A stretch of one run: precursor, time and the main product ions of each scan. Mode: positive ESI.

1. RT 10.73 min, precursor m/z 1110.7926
226.9539 = 1000 | 430.9177 = 622 | 362.9289 = 538 | 498.9021 = 348 | 294.9344 = 241 | 566.9000 = 226 | 634.8705 = 167 | 498.8541 = 157 | 431.9066 = 137 | 770.8409 = 121 | 702.8634 = 107 | 200.9514 = 96 | 158.9470 = 85 | 216.9208 = 76 | 770.8960 = 76 | 432.9194 = 69 | 431.0811 = 66 | 430.8267 = 62 | 500.9097 = 60 | 106.9958 = 58 | 569.9799 = 57 | 129.9892 = 56 | 767.9044 = 56 | 364.9345 = 55 | 222.9663 = 53 | 701.4130 = 52 | 566.8354 = 51 | 670.1774 = 49 | 135.0092 = 48 | 176.0386 = 48 | 434.8773 = 48

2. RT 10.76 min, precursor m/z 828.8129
226.9543 = 1000 | 216.9252 = 365 | 158.9703 = 242 | 352.8976 = 211 | 270.9720 = 181 | 200.9494 = 119 | 218.9252 = 102 | 430.9131 = 76 | 420.8776 = 75 | 362.9253 = 73 | 294.9428 = 68 | 490.9600 = 67 | 230.0582 = 61 | 650.6180 = 58 | 201.9621 = 54 | 421.9050 = 53 | 314.1502 = 52 | 280.8858 = 52

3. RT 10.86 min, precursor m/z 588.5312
588.5341 = 1000 | 158.9642 = 61 | 282.2863 = 61 | 294.9548 = 51 | 226.9254 = 44

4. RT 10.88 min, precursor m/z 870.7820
226.9527 = 1000 | 158.9615 = 240 | 362.9267 = 117 | 430.9116 = 109 | 868.6785 = 96 | 595.5110 = 91 | 216.9263 = 83 | 294.9294 = 82 | 595.4791 = 74 | 324.9893 = 72 | 596.4684 = 64 | 431.8979 = 61 | 270.9748 = 60 | 324.8962 = 59 | 394.8954 = 58 | 326.9120 = 55 | 132.9842 = 54 | 327.0472 = 54 | 363.9308 = 52 | 227.9516 = 49 | 387.8954 = 47 | 135.0037 = 46

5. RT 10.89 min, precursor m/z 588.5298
588.5345 = 1000 | 386.9776 = 53 | 384.8739 = 29 | 282.2662 = 28 | 349.3185 = 28 | 158.9682 = 27

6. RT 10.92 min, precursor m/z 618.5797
618.5811 = 1000 | 540.0069 = 268 | 558.0272 = 111 | 615.5471 = 85 | 345.1971 = 62 | 393.9680 = 62 | 539.9642 = 62 | 616.5693 = 62 | 243.9415 = 61 | 476.0137 = 60 | 289.9279 = 57 | 226.9428 = 52 | 477.9866 = 50 | 204.9789 = 48 | 540.0562 = 47 | 415.9718 = 46 | 574.8401 = 44 | 228.9897 = 40

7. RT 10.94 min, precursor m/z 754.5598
618.5848 = 1000 | 619.5853 = 372 | 620.5820 = 141 | 226.9523 = 113 | 618.4449 = 60 | 688.6122 = 54 | 158.9693 = 49 | 616.5842 = 45 | 619.4946 = 42 | 226.9124 = 40 | 135.0036 = 33 | 689.6264 = 32 | 270.9778 = 31 | 416.9753 = 31 | 724.3841 = 30 | 621.5350 = 28 | 344.2150 = 27 | 374.1834 = 27 | 688.5611 = 25

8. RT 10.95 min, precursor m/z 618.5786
618.5817 = 1000 | 540.0184 = 141 | 393.9740 = 57 | 158.9651 = 54 | 477.9827 = 52 | 557.9872 = 52 | 331.9526 = 43 | 226.9507 = 40 | 243.9315 = 39 | 415.9557 = 38 | 176.0340 = 38 | 477.9377 = 31 | 178.0194 = 30 | 483.0151 = 30 | 616.5414 = 30

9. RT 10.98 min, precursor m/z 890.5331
226.9512 = 1000 | 158.9657 = 516 | 618.5675 = 177 | 294.9355 = 85 | 362.9088 = 43 | 886.7211 = 32 | 226.8827 = 31 | 619.5543 = 30 | 227.9548 = 28 | 200.9571 = 26 | 447.7433 = 24 | 618.4494 = 23 | 616.5762 = 22 | 200.9400 = 21 | 465.1973 = 21 | 300.9745 = 21

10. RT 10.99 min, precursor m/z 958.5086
226.9498 = 1000 | 158.9632 = 321 | 618.5808 = 137 | 294.9334 = 133 | 619.5834 = 92 | 227.9536 = 59 | 226.9035 = 52 | 362.9095 = 33 | 216.9240 = 32 | 498.8982 = 31 | 260.9063 = 28 | 430.9085 = 25 | 248.0349 = 24 | 320.9683 = 24 | 243.9512 = 24 | 312.0409 = 24

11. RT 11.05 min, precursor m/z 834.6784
226.9528 = 1000 | 834.6783 = 317 | 158.9613 = 168 | 294.9374 = 166 | 362.9192 = 157 | 430.9120 = 96 | 135.0040 = 72 | 218.9246 = 67 | 362.8733 = 59 | 329.2391 = 57 | 270.9841 = 57 | 498.8927 = 51 | 200.9569 = 40 | 292.9249 = 32

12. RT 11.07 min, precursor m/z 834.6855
226.9521 = 1000 | 834.6837 = 666 | 362.9224 = 240 | 158.9653 = 199 | 294.9386 = 136 | 430.9102 = 114 | 802.6060 = 41 | 498.8529 = 35 | 801.5801 = 34 | 566.8922 = 32 | 832.7906 = 32 | 294.9047 = 31 | 832.5963 = 31 | 298.0215 = 30 | 769.5638 = 30 | 270.9567 = 29 | 135.0095 = 29 | 241.0496 = 28 | 372.9618 = 28 | 518.9116 = 27 | 256.9616 = 27 | 354.9130 = 26 | 478.9237 = 26 | 700.9891 = 26

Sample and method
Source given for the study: animalia
Acquired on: maXis
Preparation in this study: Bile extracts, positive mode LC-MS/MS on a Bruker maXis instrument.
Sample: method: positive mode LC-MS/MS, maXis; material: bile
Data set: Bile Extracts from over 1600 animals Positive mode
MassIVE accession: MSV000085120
